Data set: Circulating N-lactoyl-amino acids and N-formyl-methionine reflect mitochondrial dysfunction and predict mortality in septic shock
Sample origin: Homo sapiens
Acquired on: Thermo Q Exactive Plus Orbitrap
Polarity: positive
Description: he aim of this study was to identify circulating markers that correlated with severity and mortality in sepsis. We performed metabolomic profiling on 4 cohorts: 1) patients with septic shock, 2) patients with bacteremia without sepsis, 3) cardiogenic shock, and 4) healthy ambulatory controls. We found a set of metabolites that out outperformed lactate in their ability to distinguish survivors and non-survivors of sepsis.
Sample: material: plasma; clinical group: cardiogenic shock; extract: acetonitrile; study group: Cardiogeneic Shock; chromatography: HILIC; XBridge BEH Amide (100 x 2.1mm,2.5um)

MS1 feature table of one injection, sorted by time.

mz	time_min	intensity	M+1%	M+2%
142.948	7.84	5.4e5	-	-
164.930	7.84	3.9e5	-	-
174.124	7.84	1.3e5	-	-
175.144	7.84	1.2e5	-	-
339.038	7.84	1.1e5	-	-
262.907	7.84	7.6e4	-	-
279.686	7.84	4.7e4	32	-
288.088	7.84	4.0e4	-	-
180.904	7.86	1.4e5	-	-
242.908	7.86	6.1e4	-	-
386.124	7.86	5.1e4	-	-
289.151	7.88	2.2e5	12	-
221.150	7.91	5.5e5	9	-
220.926	7.91	1.4e5	-	-
293.171	7.91	5.1e4	-	-
457.022	7.91	4.4e4	-	-
405.947	7.91	3.8e4	-	-
204.134	7.93	1.6e5	-	-
87.046	7.93	3.7e4	-	-
144.113	7.95	1.2e5	-	-
190.132	7.95	9.5e4	-	-
260.172	7.95	5.7e4	-	-
70.065	7.99	4.5e5	-	-
211.117	7.99	4.6e4	-	-
158.093	8.01	8.4e5	-	-
74.097	8.01	3.7e5	6	-
88.076	8.03	5.4e5	-	-
75.055	8.03	5.2e5	-	-
80.050	8.03	3.1e5	-	-
520.121	8.03	1.1e5	-	-
253.096	8.03	8.9e4	-	-
241.065	8.03	7.8e4	-	-
173.103	8.03	7.7e4	-	-
148.108	8.03	7.5e4	-	-
193.036	8.03	7.4e4	-	-
132.077	8.03	7.0e4	-	-
491.169	8.03	6.7e4	-	-
325.047	8.03	5.8e4	-	-
301.086	8.03	4.1e4	-	-
283.026	8.03	3.8e4	-	-
89.107	8.03	3.7e4	-	-
175.111	8.05	1.1e6	-	-
175.113	8.05	1.0e6	-	-
219.083	8.05	7.0e5	5	-
155.079	8.05	3.4e5	-	-
371.212	8.05	3.3e5	16	-
177.061	8.05	3.2e5	-	-
112.087	8.05	2.8e5	-	-
145.108	8.05	2.6e5	-	-
175.196	8.05	2.4e5	-	-
175.132	8.05	2.2e5	-	-
175.145	8.05	2.1e5	-	-
131.101	8.05	1.9e5	-	-
235.057	8.05	1.9e5	-	-
175.091	8.05	1.7e5	-	-
179.090	8.05	1.2e5	-	-
128.101	8.05	1.1e5	-	-
217.054	8.05	1.0e5	-	-
129.113	8.05	1.0e5	-	-
146.093	8.05	9.0e4	-	-
218.150	8.05	8.0e4	-	-
489.191	8.05	7.6e4	-	-
542.103	8.05	7.4e4	-	-
73.063	8.05	7.3e4	-	-
373.155	8.05	6.1e4	-	-
511.173	8.05	5.9e4	-	-
275.038	8.05	5.7e4	-	-
415.176	8.05	5.7e4	-	-
297.020	8.05	5.6e4	-	-
513.151	8.05	4.6e4	-	-
257.039	8.05	3.9e4	-	-
233.027	8.05	3.9e4	-	-
393.194	8.07	8.8e4	-	-
351.172	8.07	8.4e4	-	-
169.061	8.07	6.4e4	-	-
389.128	8.07	5.5e4	-	-
138.053	8.07	5.4e4	-	-
158.093	8.09	9.0e5	9	-
349.230	8.09	8.9e5	12	-
213.075	8.09	3.6e5	-	-
157.108	8.09	1.8e5	-	-
295.078	8.09	1.1e5	-	-
97.076	8.09	1.1e5	-	-
114.103	8.09	9.8e4	-	-
98.060	8.09	8.9e4	-	-
87.079	8.09	7.1e4	-	-
174.088	8.09	5.5e4	-	-
117.068	8.09	3.9e4	-	-
333.034	8.09	3.8e4	-	-
70.065	8.11	7.2e5	7	-
102.091	8.11	6.4e5	7	-
246.181	8.11	5.3e5	12	-
131.090	8.11	5.1e5	-	-
98.096	8.11	4.6e5	-	-
252.134	8.11	2.4e5	-	-
85.076	8.11	2.1e5	-	-
114.055	8.11	1.7e5	-	-
129.114	8.11	1.1e5	-	-
128.082	8.11	5.8e4	-	-
387.170	8.11	5.7e4	-	-
116.082	8.11	4.4e4	-	-
315.068	8.11	4.2e4	-	-
161.120	8.13	2.0e5	-	-
365.188	8.13	1.2e5	-	-
119.090	8.13	9.7e4	-	-
73.063	8.13	7.7e4	-	-
323.167	8.13	3.9e4	-	-
175.125	8.15	7.9e5	-	-
74.024	8.15	1.4e5	-	-
143.118	8.15	1.1e5	-	-
147.118	8.15	1.0e5	-	-
161.197	8.15	7.1e4	-	-
132.077	8.15	5.7e4	-	-
127.098	8.17	8.1e5	-	-
183.110	8.17	6.9e5	8	-
144.102	8.17	4.6e5	-	-
128.071	8.17	3.6e5	-	-
113.107	8.17	2.9e5	10	-
303.069	8.17	1.4e5	-	-
142.086	8.17	1.1e5	-	-
199.084	8.17	9.2e4	-	-
112.076	8.17	9.1e4	-	-
101.107	8.17	7.5e4	-	-
221.066	8.17	6.2e4	-	-
321.250	8.17	6.0e4	-	-
191.139	8.19	1.1e6	7	-
98.096	8.19	9.2e5	7	-
129.102	8.19	5.9e5	-	-
75.055	8.19	5.4e5	-	-
162.126	8.19	3.8e5	-	-
116.107	8.19	3.7e5	-	-
155.079	8.19	3.4e5	-	-
100.076	8.19	2.4e5	-	-
207.051	8.19	2.4e5	-	-
205.092	8.19	2.4e5	-	-
175.042	8.19	2.1e5	-	-
351.198	8.19	1.2e5	-	-
293.218	8.19	1.1e5	-	-
175.136	8.19	1.1e5	-	-
85.065	8.19	1.0e5	-	-
117.102	8.19	9.4e4	-	-
175.086	8.19	9.0e4	-	-
375.138	8.19	8.6e4	-	-
279.203	8.19	8.2e4	-	-
373.180	8.19	7.5e4	-	-
439.203	8.19	7.1e4	-	-
131.118	8.19	7.0e4	-	-
131.083	8.19	6.9e4	-	-
485.144	8.19	6.7e4	-	-
477.150	8.19	6.6e4	-	-
190.157	8.19	6.2e4	-	-
315.200	8.19	5.7e4	-	-
125.107	8.19	5.3e4	-	-
361.122	8.19	5.2e4	-	-
528.112	8.19	5.0e4	-	-
281.087	8.19	4.9e4	-	-
389.153	8.19	4.1e4	-	-
307.234	8.19	3.7e4	-	-
359.164	8.21	2.5e5	-	-
132.077	8.21	6.2e4	-	-
73.063	8.21	5.7e4	-	-
175.140	8.21	5.3e4	-	-
82.065	8.21	3.9e4	-	-
70.065	8.23	5.2e5	-	-
99.092	8.23	3.7e5	-	-
337.182	8.23	1.0e5	-	-
130.082	8.23	8.7e4	-	-
527.251	8.23	5.5e4	-	-
239.106	8.23	4.3e4	-	-
147.172	8.23	4.2e4	-	-
225.208	8.23	4.1e4	-	-
161.113	8.23	4.0e4	-	-
515.100	8.23	3.9e4	-	-
260.197	8.25	3.4e5	-	-
289.053	8.25	1.8e5	-	-
492.114	8.25	1.5e5	26	-
357.249	8.25	1.4e5	-	-
345.149	8.25	1.1e5	-	-
536.078	8.25	8.2e4	-	-
176.389	8.25	6.9e4	-	-
463.161	8.25	6.2e4	-	-
173.863	8.25	6.1e4	-	-
130.106	8.25	5.8e4	-	-
479.123	8.25	5.7e4	-	-
154.061	8.25	5.2e4	-	-
247.043	8.25	4.6e4	-	-
558.060	8.25	4.1e4	-	-
457.021	8.25	3.9e4	-	-
185.069	8.27	2.4e5	-	-
179.128	8.27	1.7e5	25	-
311.035	8.27	1.4e5	-	-
171.053	8.27	1.1e5	-	-
134.094	8.27	9.7e4	-	-
72.081	8.27	8.9e4	-	-
327.009	8.27	8.5e4	-	-
255.145	8.27	8.4e4	-	-
228.232	8.27	5.9e4	-	-
638.220	8.27	5.3e4	-	-
102.091	8.30	8.6e5	-	-
88.076	8.30	5.5e5	-	-
175.039	8.30	6.5e4	-	-
116.067	8.30	6.4e4	-	-
297.041	8.30	5.1e4	-	-
97.076	8.32	1.2e5	-	-
133.101	8.32	5.8e4	-	-
514.097	8.34	1.4e5	-	-
147.120	8.34	1.1e5	-	-
231.069	8.34	8.8e4	-	-
116.075	8.34	7.0e4	-	-
175.113	8.36	3.6e5	-	-
273.080	8.36	7.7e4	-	-
133.092	8.36	7.6e4	-	-
126.091	8.36	5.8e4	-	-
217.054	8.36	3.7e4	-	-
102.091	8.38	5.7e5	-	-
98.071	8.38	8.1e4	-	-
163.108	8.48	4.7e4	-	-
114.066	8.50	3.3e5	-	-
144.982	8.50	2.0e5	-	-
309.166	8.50	4.7e4	-	-
128.954	8.53	6.6e5	-	-
124.087	8.53	1.8e5	-	-
147.119	8.53	4.9e4	-	-
197.126	8.55	8.4e4	-	-
158.118	8.55	5.7e4	-	-
130.123	8.57	1.3e5	-	-
176.141	8.57	1.3e5	-	-
175.152	8.57	1.2e5	-	-
175.138	8.57	1.1e5	-	-
132.077	8.57	4.6e4	-	-
133.093	8.57	4.6e4	-	-
175.136	8.59	1.0e5	-	-
177.148	8.59	5.3e4	-	-
175.154	8.59	4.1e4	-	-
175.169	8.61	5.3e4	-	-
478.099	8.61	4.1e4	-	-
160.902	8.61	3.9e4	-	-
500.081	8.67	3.9e4	-	-
99.067	8.78	8.5e4	-	-
87.046	8.78	5.0e4	-	-
298.188	8.80	2.2e5	13	-
471.977	8.95	6.5e4	-	-
467.951	8.97	4.4e4	-	-
159.149	9.01	2.3e5	10	-
148.061	9.01	6.5e4	-	-
189.087	9.03	1.9e5	10	-
324.002	9.03	9.5e4	-	-
132.077	9.03	3.8e4	-	-
367.991	9.11	1.1e6	-	-
389.973	9.11	4.8e5	12	-
331.054	9.11	4.2e5	12	8
344.014	9.11	2.5e5	-	-
302.020	9.11	1.6e5	10	-
383.965	9.11	1.6e5	-	-
405.947	9.11	1.4e5	15	-
487.951	9.11	1.4e5	-	-
712.994	9.11	1.0e5	-	-
363.036	9.11	9.3e4	-	-
734.976	9.11	8.4e4	34	-
708.038	9.11	7.0e4	-	-
365.996	9.11	7.0e4	-	-
130.159	9.11	6.1e4	-	-
691.011	9.11	5.8e4	-	-
756.957	9.11	5.6e4	-	-
142.061	9.11	3.9e4	-	-
382.200	9.11	3.9e4	-	-
156.077	9.20	1.1e6	-	-
128.954	9.20	5.4e5	-	-
89.035	9.22	1.3e5	-	-
315.095	9.22	7.5e4	-	-
509.933	9.22	6.0e4	-	-
132.077	9.22	4.2e4	-	-
315.099	9.24	8.6e4	-	-
235.093	9.26	7.8e5	10	-
104.071	9.26	3.5e5	-	-
368.994	9.26	1.1e5	-	-
423.987	9.26	3.8e4	-	-
177.087	9.28	4.2e5	-	-
465.969	9.28	2.0e5	-	-
443.986	9.28	1.6e5	15	-
128.954	9.41	5.6e5	-	-
445.969	9.41	5.3e4	-	-
565.928	9.41	4.1e4	-	-
315.065	9.43	7.7e4	-	-
128.954	9.50	5.2e5	-	-
128.954	9.62	6.1e5	-	-
257.074	9.77	5.9e4	-	-
119.082	9.80	3.6e4	-	-
361.020	9.92	5.5e4	-	-
154.061	9.95	3.9e4	-	-
114.066	10.01	2.6e5	-	-
339.038	10.01	1.1e5	-	-
128.954	10.29	7.4e5	-	-
180.904	10.29	1.0e5	-	-
168.946	10.42	5.6e4	-	-
128.954	10.49	7.7e5	-	-
144.928	10.60	2.4e5	-	-
154.061	10.60	4.4e4	-	-
104.992	10.64	1.2e5	-	-
142.939	10.66	4.0e4	-	-
164.930	10.94	3.2e5	-	-
142.948	11.10	7.0e5	-	-
158.922	11.10	8.5e4	-	-
156.077	11.12	6.1e5	-	-
262.907	11.12	1.0e5	-	-
340.884	11.12	5.6e4	-	-
186.912	11.12	5.6e4	-	-
175.119	11.27	8.3e5	-	-
242.908	11.27	7.3e4	-	-
175.119	11.36	8.1e5	-	-
298.903	11.38	5.8e4	-	-
236.899	11.40	5.9e4	-	-
114.066	11.42	2.3e5	-	-
220.926	11.75	2.9e5	-	-
114.066	11.75	2.2e5	5	-
300.892	11.84	8.9e4	-	-
175.119	11.92	5.2e5	-	-
142.948	11.97	5.9e5	-	-
116.071	11.97	5.3e5	-	-
114.066	11.99	2.2e5	-	-
142.948	12.16	5.7e5	-	-
346.020	12.16	7.7e4	-	-
114.066	12.23	2.2e5	-	-
188.176	12.25	5.3e4	-	-
114.066	12.51	2.1e5	6	-
215.016	12.62	4.3e5	-	-
214.032	12.66	1.5e5	-	-
114.066	12.80	2.1e5	-	-
210.061	12.93	6.9e4	-	-
106.069	13.06	6.0e4	-	-
215.093	13.28	3.9e4	-	-
145.050	13.30	3.8e4	-	-
186.107	13.32	4.7e4	-	-
198.944	13.43	2.3e5	-	-
144.066	13.50	7.8e4	-	-
103.050	13.50	4.5e4	-	-
85.029	13.50	4.5e4	-	-
288.196	13.50	4.5e4	-	-
81.070	13.50	3.9e4	-	-
176.962	13.52	2.2e5	-	-
118.050	13.52	6.1e4	-	-
230.990	13.52	5.7e4	-	-
136.076	13.52	5.6e4	-	-
90.055	13.63	9.4e4	-	-
88.039	13.65	4.8e4	-	-
254.939	13.65	4.5e4	-	-
276.921	13.67	7.5e4	-	-
122.060	13.67	5.3e4	-	-
84.045	13.76	3.9e5	-	-
203.053	13.76	6.7e4	-	-
132.075	13.76	4.8e4	-	-
262.077	13.76	4.1e4	-	-
124.039	13.87	6.8e4	-	-
214.090	13.89	2.8e5	-	-
135.081	13.89	2.1e5	-	-
119.086	13.89	1.8e5	-	-
126.055	13.89	1.2e5	-	-
100.039	13.89	7.7e4	-	-
157.975	13.89	4.1e4	-	-
99.044	13.89	3.7e4	-	-
180.087	13.91	1.1e5	-	-
137.133	13.91	4.0e4	-	-
168.998	13.94	8.8e4	-	-
161.024	13.96	3.8e5	4	4
88.058	13.96	1.1e5	-	-
290.906	13.96	7.0e4	-	-
501.199	13.96	5.9e4	-	-
188.092	13.96	5.2e4	-	-
286.968	13.96	4.1e4	-	-
104.107	13.96	3.6e4	-	-
96.995	14.02	5.9e4	-	-
274.932	14.05	1.3e5	-	-
240.000	14.05	1.1e5	-	-
209.990	14.05	9.5e4	-	-
210.988	14.05	6.9e4	-	-
208.991	14.07	1.0e6	-	-
254.975	14.07	3.3e5	-	-
199.009	14.07	1.5e5	-	-
224.965	14.07	1.0e5	-	-
316.979	14.07	5.5e4	-	-
108.045	14.07	5.3e4	-	-
317.943	14.07	4.3e4	-	-
256.973	14.07	4.3e4	-	-
220.991	14.07	3.9e4	-	-
174.973	14.09	1.1e5	-	-
382.200	14.09	9.4e4	19	-
317.172	14.09	6.7e4	-	-
113.060	14.09	4.0e4	-	-
333.146	14.09	3.9e4	-	-
165.055	14.09	3.9e4	-	-
318.939	14.13	1.7e5	-	-
313.983	14.13	1.5e5	18	11
295.191	14.13	1.5e5	-	-
219.069	14.13	4.2e4	-	-
528.199	14.13	3.8e4	-	-
231.066	14.16	3.9e5	7	3
189.058	14.16	2.9e5	8	-
191.074	14.16	2.8e5	9	-
165.022	14.16	1.3e5	-	-
259.061	14.16	1.0e5	-	-
